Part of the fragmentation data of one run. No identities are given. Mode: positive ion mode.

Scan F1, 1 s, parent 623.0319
623.0317	999
540.0049	843
558.0153	310
477.9847	294
475.9901	177
455.9825	161
393.9625	157
415.9649	118
413.9701	100
351.9495	87
331.9409	83
541.0074	68
457.9790	57
289.9311	47
290.9128	46
478.9854	46
373.9584	40

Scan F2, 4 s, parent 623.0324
623.0318	999
540.0027	788
477.9839	312
558.0143	230
455.9837	163
475.9889	161
393.9624	156
415.9647	111
413.9669	97
541.0065	91
331.9450	76
289.9295	63
351.9492	53
457.9772	45

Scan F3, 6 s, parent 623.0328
623.0312	999
540.0036	900
477.9854	346
558.0164	256
393.9628	207
475.9896	178
455.9824	174
415.9644	141
413.9701	127
331.9430	112
541.0062	93
351.9493	56
457.9770	54
291.9249	42

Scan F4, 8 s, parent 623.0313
623.0320	999
540.0035	893
477.9841	303
558.0143	265
475.9893	186
393.9621	175
413.9694	122
415.9668	114
455.9801	114
331.9424	95
541.0057	86
351.9512	66
289.9281	64
353.9468	41
269.9259	40

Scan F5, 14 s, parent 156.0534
95.0308	999
110.0436	802
83.0297	359
93.0155	319
82.0213	193
68.0160	109
96.0337	107
154.1104	90
81.0140	74

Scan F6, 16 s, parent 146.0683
86.0296	999
87.0139	473
146.0686	150
84.0502	137
69.0011	132
111.0280	92
84.0139	72
87.0318	64
83.0283	45

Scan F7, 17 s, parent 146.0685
86.0297	999
87.0137	320
146.0681	234
84.0499	135
69.0004	117
111.0285	106
87.0331	85
84.0138	81
128.0550	61
68.0171	33

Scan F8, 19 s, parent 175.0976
114.0279	999
70.0327	995
96.0162	188
130.0723	183
115.0309	136
110.0312	109
116.0449	72
86.0292	66
71.0173	54
175.0964	46
133.0491	46
128.0469	38
158.0696	36
87.0125	32
72.0473	31
98.0312	31
71.0354	30

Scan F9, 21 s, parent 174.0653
114.0278	999
96.0150	182
110.0323	105
70.0330	99
86.0298	89
87.0139	59
128.0468	53
68.0165	52
115.0311	48
71.0284	36

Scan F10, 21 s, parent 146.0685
86.0294	999
87.0139	353
84.0130	170
69.0006	164
84.0501	127
146.0692	121
111.0273	105
88.0171	46
83.0301	38
128.0578	37

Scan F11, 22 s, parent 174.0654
114.0277	999
96.0153	206
87.0137	144
70.0337	142
172.0025	138
110.0323	114
86.0294	112
71.0289	102
68.0168	89
128.0447	86
88.0812	75
153.9894	38
115.0111	35

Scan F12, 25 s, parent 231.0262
185.0173	999
139.0078	653
167.0053	357
195.9868	213
167.9894	174
213.9986	69
229.1299	66
111.9578	64
186.0188	53
129.9701	53
149.9766	52
123.9954	43
140.0112	38
95.0307	34
187.0132	31

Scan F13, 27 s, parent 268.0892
136.0370	999
105.0418	304
137.0213	226
88.0815	102
266.1237	54
106.0455	44
134.0709	33
249.1103	31
119.0080	31

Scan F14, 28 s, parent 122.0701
105.0416	999
103.0258	875
77.0068	625
105.0168	429
79.0228	425
95.0200	304
106.0451	159
104.0298	115
78.0109	44
106.0194	32
80.0261	31

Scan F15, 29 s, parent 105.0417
77.0071	999
103.0259	443
105.0415	292
95.0202	237
79.0227	124
96.0225	97
78.0111	50
102.0179	42

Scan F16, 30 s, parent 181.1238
70.0324	999
112.0592	163
149.0840	139
136.0510	129
105.0406	87
71.0354	66
84.0496	58
179.0981	54
109.0481	49
123.0647	45
137.0829	40
96.0377	35
163.0988	34
167.0630	32
93.0156	32
133.0505	31

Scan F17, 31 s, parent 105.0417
77.0067	999
95.0201	409
103.0261	334
105.0428	173
79.0220	128
78.0110	70

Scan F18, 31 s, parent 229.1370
116.0438	999
185.0169	678
86.0659	532
139.0077	496
70.0327	224
167.0045	205
84.9978	188
195.9858	183
167.9896	151
201.0965	98
212.0984	81
111.9578	73
158.0602	71
105.0409	70
149.9783	51
170.0032	47
123.9947	45
186.0044	44
211.1244	43
196.0894	42
214.0000	42
186.0876	38

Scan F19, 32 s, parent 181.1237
70.0325	999
136.0496	290
149.0835	254
105.0424	107
112.0602	95
125.0813	67
109.0483	60
165.0820	58
133.0493	57
179.0963	51
163.0647	47
137.0838	44
110.0652	43
161.0458	41
166.0887	40
163.0990	39
93.0177	37
106.0363	37
150.0391	37
80.0198	36
139.0981	36
123.0638	34

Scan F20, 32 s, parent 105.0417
77.0072	999
95.0199	319
103.0251	265
79.0226	207
78.0110	127
105.0409	67
96.0239	50
102.0180	36

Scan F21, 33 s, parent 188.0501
118.0384	999
143.0485	711
115.0271	359
146.0359	345
144.0558	282
142.0407	240
91.0243	184
117.0312	162
170.0379	106
116.0327	72
119.0413	56
170.0056	53
155.0372	38
147.0387	32

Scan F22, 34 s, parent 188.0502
118.0383	999
143.0486	667
115.0271	365
146.0361	302
144.0559	240
142.0408	236
91.0244	189
117.0317	158
170.0378	105
119.0419	67
116.0321	57
155.0375	44
170.0062	36

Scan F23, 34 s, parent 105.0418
77.0070	999
103.0256	510
95.0188	271
79.0225	156
105.0404	155
78.0137	75
102.0168	48
96.0232	47

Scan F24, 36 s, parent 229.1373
116.0436	999
86.0659	599
185.0178	437
139.0076	357
70.0323	295
167.0056	176
195.9870	104
167.9893	78
69.0373	58
84.9985	54
158.0598	50
212.0977	43
129.9704	40
201.0971	38
186.0024	36
127.0092	35
105.0421	34
111.9575	32
95.0327	30

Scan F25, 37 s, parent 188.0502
118.0382	999
143.0485	660
115.0271	348
146.0359	320
144.0558	243
142.0405	222
91.0243	182
117.0313	142
170.0380	108
116.0326	64
119.0418	57
155.0375	43
170.0052	34

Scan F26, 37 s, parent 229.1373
116.0436	999
86.0662	434
185.0177	394
139.0085	282
70.0325	213
167.9898	120
167.0056	117
195.9880	80
158.0611	52
84.9960	50
117.0466	43
127.0079	41
69.0369	40
183.9867	35
212.0997	34
213.9993	32

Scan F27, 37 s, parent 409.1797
188.0504	999
146.0359	271
189.0536	137
205.0782	135
144.0565	57
159.0687	48
204.1037	40

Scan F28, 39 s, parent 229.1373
116.0435	999
86.0659	511
185.0169	405
139.0079	315
70.0326	277
167.0053	151
195.9864	69
167.9904	67
155.9891	58
69.0373	51
149.9767	50
105.0414	44
183.9851	41
201.0944	39
95.0307	37
213.9991	35
212.0995	33
158.0613	31
165.9725	31

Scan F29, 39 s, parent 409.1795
188.0504	999
146.0359	254
189.0534	138
205.0782	132
159.0690	54
144.0564	50
147.0400	33
204.1041	32

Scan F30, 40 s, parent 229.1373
116.0438	999
86.0661	530
70.0324	303
185.0173	293
139.0079	245
167.0051	100
195.9871	71
69.0367	47
167.9886	47
183.9853	44
155.9881	43
137.9758	34
84.9974	33
165.9747	31

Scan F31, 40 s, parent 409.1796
188.0504	999
146.0361	281
189.0537	142
205.0781	138
159.0687	56
144.0570	53
204.1040	33
147.0400	31

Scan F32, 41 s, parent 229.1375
116.0437	999
86.0661	593
185.0173	271
70.0326	266
139.0076	240
167.0058	99
183.9879	95
195.9871	81
155.9881	75
137.9761	70
69.0378	62
167.9890	44
117.0468	40
158.0612	37
165.9728	36
186.0016	30

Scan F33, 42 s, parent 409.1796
188.0503	999
146.0361	273
189.0540	140
205.0780	136
144.0565	52
159.0690	51
147.0391	30

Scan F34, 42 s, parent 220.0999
105.0418	999
102.0259	236
106.0442	153
122.0701	152
158.0947	139
172.1109	125
202.0811	110
103.0264	107
186.0691	105
132.0197	99
185.0629	96
175.1006	91
123.0653	80
108.0395	78
124.0496	77
84.0143	69
184.0777	66
163.9934	60
105.0085	56
97.9948	54
130.0590	53
164.0858	50

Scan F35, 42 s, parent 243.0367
105.0419	999
122.0702	160
191.0687	110
106.0443	67
189.0580	65
120.0532	60
84.9991	58
121.0584	53
241.1346	52
84.0488	41
137.0491	39
155.0578	34
70.0309	34
100.0481	31
140.0443	30
199.0694	30

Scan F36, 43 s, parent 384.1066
252.0573	999
188.0498	290
162.0550	195
234.0456	138
253.0603	123
192.0317	122
136.0371	96
146.0364	96
206.0493	81
205.0780	43
384.1050	39
236.1340	37

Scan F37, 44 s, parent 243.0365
105.0418	999
84.9975	192
122.0691	174
189.0573	151
191.0688	130
100.0476	105
121.0564	98
120.0536	81
103.0263	81
199.0662	72
185.0848	69
109.0498	68
106.0441	66
154.0401	66
218.0649	65
209.0798	59
154.0620	56
241.1355	55
88.0095	54
190.0665	48
118.0391	47
182.0396	47

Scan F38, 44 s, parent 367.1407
188.0508	999
146.0360	787
229.0794	423
144.0561	398
156.0575	373
332.1010	247
130.0391	242
183.0702	168
168.0593	152
258.0970	143
276.1078	142
170.0388	138
132.0556	137
218.0480	129
118.0389	119
172.0394	114
189.0544	114
349.1280	99
303.1212	83
202.0645	82
105.0413	80
147.0393	73

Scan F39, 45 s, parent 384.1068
252.0572	999
188.0488	267
162.0553	185
192.0312	149
234.0451	146
253.0596	115
136.0370	92
146.0368	89
206.0480	83
384.1072	36
205.0795	34

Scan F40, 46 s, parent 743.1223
622.0292	999
105.0416	171
122.0701	145
623.0323	144

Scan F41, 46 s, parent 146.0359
91.0240	999
117.0307	793
118.0380	598
143.0487	482
144.0561	399
115.0271	313
116.0305	90
119.0415	80
89.0085	79
86.0285	65
90.0155	64
65.0061	59
142.0406	57
84.0136	55
127.0287	51
146.0359	49
129.0291	45
84.0507	45
92.0292	34

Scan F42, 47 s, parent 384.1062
252.0569	999
188.0501	544
162.0549	202
234.0451	140
146.0365	127
253.0598	127
192.0318	125
206.0480	120
136.0364	84
205.0777	72
236.1313	54
189.0527	53
144.0558	41
159.0688	36
148.0393	34
384.1079	34

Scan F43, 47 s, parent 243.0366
84.9985	999
105.0419	651
189.0567	608
191.0706	569
120.0543	498
155.0562	465
154.0414	461
218.0626	433
197.1447	430
100.0470	410
121.0579	365
182.0397	334
84.0508	326
141.0777	300
145.0377	297
154.0629	295
95.0324	278
177.0838	275
200.0507	254
187.0548	243
227.0641	241
190.0688	234

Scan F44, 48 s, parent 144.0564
115.0272	999
144.0564	843
117.0309	771
91.0243	686
142.0404	320
118.0384	263
116.0325	216
127.0279	139
89.0084	121
128.0240	115
90.0162	99
77.0081	63
129.0298	54
140.0243	44
102.0184	32
86.0290	32

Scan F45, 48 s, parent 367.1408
188.0503	999
144.0564	887
146.0360	724
229.0797	418
156.0578	345
130.0395	263
332.1010	243
132.0559	186
170.0384	166
168.0587	160
183.0716	143
172.0387	132
258.0968	126
218.0471	123
276.1080	117
118.0385	116
189.0536	109
202.0655	87
145.0578	83
303.1205	80
147.0393	80
349.1276	77

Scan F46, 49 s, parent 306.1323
160.0528	999
159.0688	189
132.0549	170
188.0507	169
146.0363	100
142.0414	96
148.0520	87
161.0557	76
177.0811	75
130.0382	63
132.0196	59
225.0839	56
84.0137	51
144.0566	50
243.0967	41
288.1438	40
105.0421	35
136.0350	35
118.0376	34
265.1758	34
215.0995	33

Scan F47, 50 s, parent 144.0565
115.0272	999
144.0561	974
91.0244	672
117.0313	657
118.0378	292
142.0406	289
116.0317	203
127.0285	153
128.0268	103
90.0165	102
89.0079	88
103.0254	60
129.0274	53
86.0303	35

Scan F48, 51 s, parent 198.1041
95.0308	999
136.0508	703
154.0635	193
154.1110	129
111.0266	104
127.0243	103
182.0617	86
108.0527	61
105.0421	61
70.0326	60
138.0702	55
152.0456	54
68.0166	53
122.0439	47
137.0813	46
183.9853	44
123.0288	44
108.0167	39
185.0881	38
81.0148	38
93.0154	36
83.0277	35

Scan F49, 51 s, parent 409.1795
188.0502	999
146.0361	281
189.0540	146
205.0780	129
144.0565	56
159.0688	50
147.0395	31

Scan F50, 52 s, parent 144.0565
144.0562	999
115.0271	945
117.0313	665
91.0245	538
118.0378	241
142.0411	233
116.0312	228
127.0283	136
128.0256	107
89.0086	104
90.0162	86
103.0261	52
129.0305	50
92.0286	35
77.0073	34
86.0299	33
95.0201	31
65.0060	30
126.0204	28

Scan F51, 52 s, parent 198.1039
95.0309	999
136.0504	821
182.0602	186
154.0621	165
108.0531	156
68.0165	87
183.9842	87
127.0240	83
110.0689	77
137.9757	76
137.0825	76
96.0352	71
185.0859	70
80.0190	64
83.0283	56
152.0471	55
151.0999	55
111.0253	54
70.0323	53
153.1159	53
77.0078	48
137.0544	48

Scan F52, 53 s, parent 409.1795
188.0503	999
146.0361	277
189.0536	142
205.0782	131
144.0566	56
159.0690	47
147.0392	33

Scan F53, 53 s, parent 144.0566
115.0272	999
144.0561	989
117.0312	661
91.0241	552
142.0406	335
118.0387	259
127.0283	176
116.0316	171
128.0249	129
89.0088	111
90.0166	75
103.0261	64
141.0329	64
129.0294	51
126.0186	40
77.0071	34

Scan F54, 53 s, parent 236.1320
236.1321	999
105.0416	574
219.0036	182
132.0190	153
163.9945	148
158.0249	90
216.1405	89
105.0048	84
103.0257	77
132.0557	73
234.1066	70
148.9813	65
207.0932	45
162.0696	38
79.0238	37
136.9817	36
234.1394	35
160.0740	29
161.0845	27
179.1332	26
191.0063	26
147.0305	25

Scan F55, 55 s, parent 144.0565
115.0271	999
144.0564	954
117.0318	607
91.0245	532
142.0401	255
118.0382	199
116.0318	182
127.0289	150
128.0240	116
89.0082	87
90.0160	77
141.0318	54
129.0302	54
77.0075	45
103.0257	34
140.0251	33
105.0167	30

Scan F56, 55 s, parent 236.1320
236.1321	999
105.0418	581
132.0195	116
216.1407	103
132.0543	94
219.0045	91
158.0250	78
103.0266	69
163.9938	69
234.1093	63
207.0934	62
105.0055	57
79.0229	54
148.9825	45
106.0450	41
188.0984	41
136.9815	38
189.1162	31
234.1375	30
162.0675	30
147.0316	30
151.0994	28

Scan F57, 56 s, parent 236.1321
236.1321	999
105.0419	630
132.0554	90
216.1405	82
103.0249	71
207.0945	64
158.0251	58
163.9934	51
219.0042	46
234.1062	40
151.0996	35
79.0230	33
132.0194	33
158.0943	32
105.0059	32
179.1330	31
234.1400	31
188.1011	30
161.0834	29
192.0828	27
87.0142	26
148.9822	25

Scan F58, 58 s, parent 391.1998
230.1215	999
188.0506	670
307.1529	362
355.1756	263
146.0356	219
212.1099	174
231.1249	141
164.0842	140
116.0438	109
144.0563	104
189.0541	88
229.1377	80
170.0060	74
248.1331	69
194.0981	68
205.0775	68
373.1891	66
242.0855	61
188.0168	57
308.1550	53
185.0787	52
186.0006	50

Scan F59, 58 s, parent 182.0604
136.0507	999
154.0639	287
182.0595	170
105.0416	160
155.9876	121
108.0530	104
137.9776	87
103.0250	83
110.0692	80
80.0188	57
79.0224	57
108.0164	57
109.0589	53
149.0862	51
137.0527	48
91.0238	35
112.0466	35
77.0069	34
164.0471	33
138.0650	31
109.9791	31

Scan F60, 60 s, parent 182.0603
136.0507	999
154.0628	271
105.0410	168
137.9757	128
182.0606	109
155.9892	108
108.0529	100
110.0679	95
79.0232	84
109.0607	77
137.0543	63
103.0259	47
109.9780	37
80.0179	33
105.0156	33
149.0826	33
94.0365	30

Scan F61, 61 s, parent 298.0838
136.0368	999
164.0713	165
137.0399	43

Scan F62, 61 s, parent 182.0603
136.0504	999
154.0626	222
182.0607	169
137.9763	149
105.0416	117
110.0688	116
155.9878	113
108.0530	105
137.0547	73
164.0475	51
109.0597	45
80.0189	42
109.9778	41
138.0647	39
103.0258	33
108.0154	33
79.0246	31

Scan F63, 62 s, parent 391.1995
230.1217	999
188.0502	401
307.1535	312
355.1775	282
212.1100	222
231.1246	133
164.0844	118
146.0358	115
144.0565	97
116.0442	95
194.0974	78
242.0869	72
229.1373	71
373.1868	66
248.1328	58
308.1571	56
205.0768	51
356.1799	50
213.1160	44
337.1675	40
86.0657	39
170.0089	36

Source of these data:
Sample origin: Xerocomus spadiceus
Instrument: impact HD
Study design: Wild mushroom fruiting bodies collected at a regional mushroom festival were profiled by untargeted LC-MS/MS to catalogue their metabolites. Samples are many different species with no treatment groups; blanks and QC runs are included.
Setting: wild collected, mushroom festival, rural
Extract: methanol
Material: mushroom fruiting body tissue
Title: Mount Pisgah Mushrooms 2019 Samples
